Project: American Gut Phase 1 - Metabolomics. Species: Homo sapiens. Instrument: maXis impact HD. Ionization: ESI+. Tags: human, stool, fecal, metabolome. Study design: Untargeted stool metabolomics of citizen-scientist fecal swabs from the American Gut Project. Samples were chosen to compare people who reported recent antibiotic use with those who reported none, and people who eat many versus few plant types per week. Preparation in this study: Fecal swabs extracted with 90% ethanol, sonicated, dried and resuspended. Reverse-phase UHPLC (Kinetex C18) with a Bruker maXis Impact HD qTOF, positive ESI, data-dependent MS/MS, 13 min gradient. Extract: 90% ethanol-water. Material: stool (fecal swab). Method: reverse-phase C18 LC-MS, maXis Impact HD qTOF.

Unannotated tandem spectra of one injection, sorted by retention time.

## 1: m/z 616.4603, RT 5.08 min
117.091  0.617
210.920  0.428
212.912  0.428
227.928  0.611
245.945  0.456
246.921  0.633
247.932  0.889
254.930  0.383
285.949  0.411
289.942  0.867
309.955  0.450
311.941  0.500
329.961  0.422
331.953  0.600
373.965  0.456
393.976  0.478
415.973  0.456
455.987  0.611
475.995  0.561
540.004  1.000
558.025  0.439
616.459  0.961

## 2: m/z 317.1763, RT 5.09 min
109.098  0.077
110.108  0.080
123.078  0.077
139.114  0.080
147.073  0.068
151.079  0.091
153.007  0.086
162.064  0.156
164.034  0.071
179.071  0.463
199.150  0.056
206.122  0.077
225.041  0.124
230.258  0.091
246.110  0.068
269.266  0.077
281.237  0.100
283.205  0.065
299.187  0.139
300.158  0.056
300.200  0.074
317.178  1.000

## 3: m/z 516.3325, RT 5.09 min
143.090  0.060
157.103  0.033
161.138  0.036
176.111  0.037
179.100  0.045
181.126  0.037
198.131  0.037
289.182  0.037
301.208  0.036
307.255  0.052
310.202  0.032
337.082  0.035
345.202  0.043
371.264  0.054
394.763  0.049
428.159  0.036
482.290  0.047
495.341  0.057
498.323  0.136
499.322  0.036
514.337  0.042
516.333  1.000

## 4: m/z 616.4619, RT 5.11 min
117.091  0.392
229.925  0.351
243.938  0.890
245.934  0.959
246.919  0.890
247.932  0.535
265.947  0.392
269.934  0.519
271.932  0.404
287.948  0.563
288.933  0.347
289.941  0.359
290.927  0.469
331.953  0.865
351.956  0.433
393.973  0.882
413.980  0.596
475.993  0.535
477.989  0.637
540.007  0.592
614.391  0.478
616.459  1.000

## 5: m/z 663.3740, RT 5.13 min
87.047  0.063
122.069  0.055
133.088  0.076
174.195  0.056
218.081  0.053
259.170  0.056
265.214  0.056
275.179  0.086
330.172  0.058
337.109  0.051
362.184  0.050
476.494  0.053
481.275  0.071
573.257  0.090
580.389  0.065
613.769  0.053
622.035  0.051
646.195  0.056
652.809  0.088
661.365  0.063
661.415  0.061
663.377  1.000

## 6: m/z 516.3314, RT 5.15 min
112.082  0.048
113.059  0.035
146.106  0.036
149.100  0.039
152.070  0.034
159.115  0.062
173.099  0.036
301.219  0.057
354.270  0.039
364.134  0.042
367.231  0.036
411.249  0.041
453.302  0.039
463.230  0.067
466.273  0.035
470.183  0.044
491.235  0.056
491.300  0.035
498.324  0.092
513.280  0.045
514.385  0.045
516.334  1.000

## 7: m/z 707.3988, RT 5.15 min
227.176  0.093
243.116  0.093
255.113  0.129
259.170  0.110
291.145  0.091
314.097  0.110
316.344  0.096
384.385  0.107
411.253  0.206
434.205  0.126
441.180  0.159
458.191  0.126
459.175  0.099
485.131  0.085
539.578  0.102
582.264  0.168
609.282  0.102
667.228  0.093
672.305  0.154
687.064  0.088
703.466  0.146
707.399  1.000

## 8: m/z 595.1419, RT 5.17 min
94.041  0.110
166.088  0.105
193.050  1.000
194.052  0.090
201.111  0.116
212.136  0.116
237.081  0.567
301.154  0.201
302.156  0.131
341.070  0.122
364.209  0.090
385.091  0.448
386.098  0.131
410.872  0.102
429.110  0.131
536.170  0.087
557.209  0.108
577.137  0.567
579.119  0.102
593.302  0.119
593.340  0.148
593.395  0.116

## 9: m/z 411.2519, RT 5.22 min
83.089  0.013
86.097  0.008
98.985  0.009
112.958  0.008
116.069  0.007
145.101  0.008
151.075  0.010
159.080  0.011
211.087  0.010
215.184  0.011
229.154  0.008
238.157  0.012
265.133  0.010
321.722  0.008
331.860  0.008
333.264  0.009
346.704  0.011
376.314  0.009
377.225  0.007
383.133  0.007
393.306  0.009
411.251  1.000

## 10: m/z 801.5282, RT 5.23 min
411.251  1.000
412.255  0.282
413.265  0.180
414.268  0.037
429.262  0.014
799.510  0.057
801.527  0.021

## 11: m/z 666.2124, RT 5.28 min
235.816  0.045
411.258  0.053
412.260  0.049
437.194  0.052
442.108  0.045
454.123  0.086
526.138  0.099
542.125  0.046
575.170  0.105
587.272  0.049
589.185  0.046
619.168  0.052
635.185  0.065
648.203  0.501
649.206  0.190
650.204  0.223
651.215  0.131
652.206  0.050
662.419  0.128
663.421  0.128
664.427  0.113
666.211  1.000

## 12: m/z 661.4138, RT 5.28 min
80.056  0.024
131.077  0.036
254.244  0.040
262.129  0.023
315.101  0.025
371.264  0.023
392.285  0.028
404.118  0.027
447.336  0.026
501.167  0.036
516.148  0.033
574.158  0.033
575.176  0.036
590.235  0.029
603.401  0.082
604.407  0.025
619.168  0.044
648.198  0.149
658.480  0.031
659.324  0.039
659.371  0.051
661.416  1.000

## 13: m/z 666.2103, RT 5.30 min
370.184  0.064
437.202  0.104
439.202  0.087
452.098  0.061
453.108  0.064
454.116  0.099
482.107  0.070
525.132  0.115
527.135  0.119
531.172  0.064
541.125  0.113
542.136  0.080
560.131  0.072
574.159  0.070
575.181  0.102
621.182  0.069
648.204  0.602
649.203  0.290
650.210  0.468
662.415  0.098
663.426  0.209
666.207  1.000

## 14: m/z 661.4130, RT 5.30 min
131.069  0.067
221.141  0.054
233.206  0.065
238.174  0.065
241.138  0.065
253.104  0.119
281.102  0.068
290.939  0.067
334.196  0.054
355.755  0.061
417.182  0.060
433.235  0.063
437.200  0.074
454.151  0.074
467.118  0.074
514.139  0.093
575.178  0.075
576.174  0.075
603.415  0.056
646.926  0.058
648.199  0.214
661.416  1.000

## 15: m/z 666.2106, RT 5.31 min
224.104  0.086
251.094  0.092
344.176  0.099
357.150  0.088
437.197  0.086
456.104  0.099
513.133  0.113
526.139  0.106
575.176  0.115
594.166  0.101
619.166  0.095
620.195  0.088
630.201  0.115
633.213  0.101
648.207  0.444
649.195  0.216
650.147  0.110
650.197  0.482
651.207  0.200
663.906  0.097
664.453  0.162
666.212  1.000

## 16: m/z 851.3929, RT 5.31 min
119.090  0.071
147.109  0.086
175.106  0.089
190.123  0.067
292.171  0.069
301.156  0.074
302.122  0.067
391.144  0.071
415.202  0.106
417.211  0.076
437.194  1.000
438.203  0.335
439.210  0.079
473.326  0.069
507.295  0.071
564.258  0.086
565.404  0.079
591.168  0.069
593.769  0.071
595.311  0.071
641.017  0.071
799.601  0.074

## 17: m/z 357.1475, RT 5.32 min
85.098  0.052
95.112  0.074
105.071  0.070
128.060  0.076
142.112  0.074
146.863  0.068
150.135  0.063
168.015  0.065
195.135  0.057
199.074  0.061
200.097  0.074
211.118  0.055
225.189  0.063
229.986  0.057
235.166  0.057
310.193  0.065
312.191  0.068
313.695  0.059
340.248  0.055
349.074  0.070
355.257  0.109
357.149  1.000

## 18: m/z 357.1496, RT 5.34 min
91.055  0.047
104.961  0.051
133.063  0.051
133.974  0.053
135.119  0.045
149.127  0.063
167.010  0.051
171.121  0.087
190.115  0.051
215.109  0.049
226.211  0.047
253.166  0.091
269.195  0.059
273.222  0.069
283.202  0.049
314.185  0.047
323.237  0.067
341.243  0.069
347.202  0.057
355.207  0.107
355.254  0.132
357.146  1.000

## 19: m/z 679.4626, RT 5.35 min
89.056  0.029
104.045  0.033
117.076  0.032
128.067  0.032
280.108  0.045
289.153  0.063
294.215  0.034
343.129  0.045
373.207  0.039
380.196  0.039
494.259  0.031
548.337  0.032
587.264  0.032
615.420  0.036
635.461  0.038
641.350  0.030
655.293  0.034
665.383  0.032
671.702  0.039
676.464  0.049
677.341  0.037
679.460  1.000

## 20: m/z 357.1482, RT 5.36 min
128.045  0.076
144.060  0.083
175.108  0.105
210.106  0.070
217.098  0.057
219.210  0.070
222.075  0.054
230.115  0.067
241.165  0.070
243.131  0.083
245.226  0.063
268.136  0.124
273.096  0.079
316.183  0.076
329.700  0.114
333.210  0.054
333.318  0.054
338.247  0.063
341.249  0.057
355.219  0.060
355.258  0.190
357.145  1.000

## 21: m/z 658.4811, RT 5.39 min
89.060  0.075
101.095  0.125
117.092  1.000
118.094  0.083
175.132  0.778
176.135  0.092
177.115  0.068
233.176  0.396
291.216  0.163
335.168  0.073
339.177  0.092
343.121  0.070
349.258  0.154
357.142  0.119
379.670  0.088
407.297  0.097
430.114  0.070
534.202  0.073
541.235  0.070
567.215  0.070
625.814  0.083
656.440  0.103

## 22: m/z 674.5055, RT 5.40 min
113.043  0.086
117.089  0.392
173.124  0.110
175.108  0.104
175.133  0.298
176.139  0.097
189.108  0.076
233.171  0.269
281.189  0.094
343.135  0.091
344.143  0.138
357.146  0.266
358.156  0.125
408.304  0.138
412.198  0.081
612.370  0.076
648.950  0.073
650.132  0.097
657.475  0.107
658.487  0.136
659.473  0.125
674.500  1.000

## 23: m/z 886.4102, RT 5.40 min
133.089  0.110
145.104  0.099
217.106  0.090
289.246  0.079
321.250  0.085
337.128  0.104
341.144  0.082
354.983  0.073
372.165  0.073
464.237  0.079
537.351  0.073
552.338  0.073
580.260  0.088
600.294  0.144
655.319  0.085
698.133  0.113
717.905  0.079
787.257  0.085
821.175  0.076
850.369  0.073
882.480  0.088
886.412  1.000

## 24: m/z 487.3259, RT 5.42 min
119.104  0.093
134.101  0.100
160.122  0.097
167.139  0.103
203.048  0.100
223.174  0.090
255.172  0.143
259.000  0.090
291.129  0.127
299.260  0.090
306.148  0.113
401.139  0.090
405.329  0.113
421.139  0.170
424.234  0.090
426.150  0.107
433.268  0.093
455.321  0.103
465.509  0.133
466.119  0.090
477.869  0.113
487.325  1.000

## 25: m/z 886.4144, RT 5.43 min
133.100  0.072
145.101  0.084
155.077  0.084
175.094  0.066
299.130  0.066
335.144  0.077
338.124  0.069
351.179  0.084
385.138  0.066
391.106  0.084
500.243  0.069
554.265  0.153
565.009  0.074
573.234  0.072
598.233  0.082
598.285  0.138
600.287  0.174
649.823  0.074
670.989  0.077
739.788  0.079
755.397  0.069
886.405  1.000

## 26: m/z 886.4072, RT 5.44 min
99.081  0.071
133.088  0.060
194.114  0.067
299.146  0.069
340.205  0.060
379.153  0.065
399.188  0.080
413.238  0.062
425.667  0.067
481.244  0.078
537.241  0.073
574.115  0.080
599.281  0.065
601.269  0.085
709.365  0.067
710.392  0.062
721.378  0.065
753.344  0.122
869.407  0.071
870.416  0.067
873.556  0.073
886.416  1.000

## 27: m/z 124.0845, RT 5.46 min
83.059  0.076
84.044  0.043
103.955  0.049
113.964  0.054
124.087  1.000

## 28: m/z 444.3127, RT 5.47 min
170.856  0.095
207.006  0.084
213.146  0.089
221.135  0.098
226.152  0.076
233.158  0.079
307.111  0.076
313.220  0.103
388.154  0.119
391.259  0.095
391.331  0.100
397.070  0.084
406.172  0.087
409.267  0.103
409.292  0.100
413.024  0.092
421.250  0.087
425.301  0.081
425.704  0.087
426.303  0.249
427.291  0.135
444.308  1.000

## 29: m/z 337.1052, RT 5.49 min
95.081  0.059
120.079  0.040
125.133  0.060
136.083  0.049
175.141  0.029
179.978  0.038
212.145  0.040
219.146  0.064
224.244  0.037
241.156  0.048
277.134  0.038
278.154  0.035
278.218  0.038
290.074  0.044
310.189  0.037
319.251  0.044
329.728  0.053
335.164  0.049
335.253  0.051
337.105  1.000

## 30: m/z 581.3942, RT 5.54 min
89.060  0.081
124.077  0.093
133.089  0.190
140.110  0.075
145.093  0.068
166.124  0.068
168.092  0.061
175.053  0.063
176.107  0.091
193.076  0.086
194.118  1.000
195.118  0.213
210.091  0.084
233.177  0.075
299.138  0.066
388.289  0.199
391.028  0.063
397.251  0.061
419.238  0.075
440.237  0.068
454.159  0.081
466.247  0.063
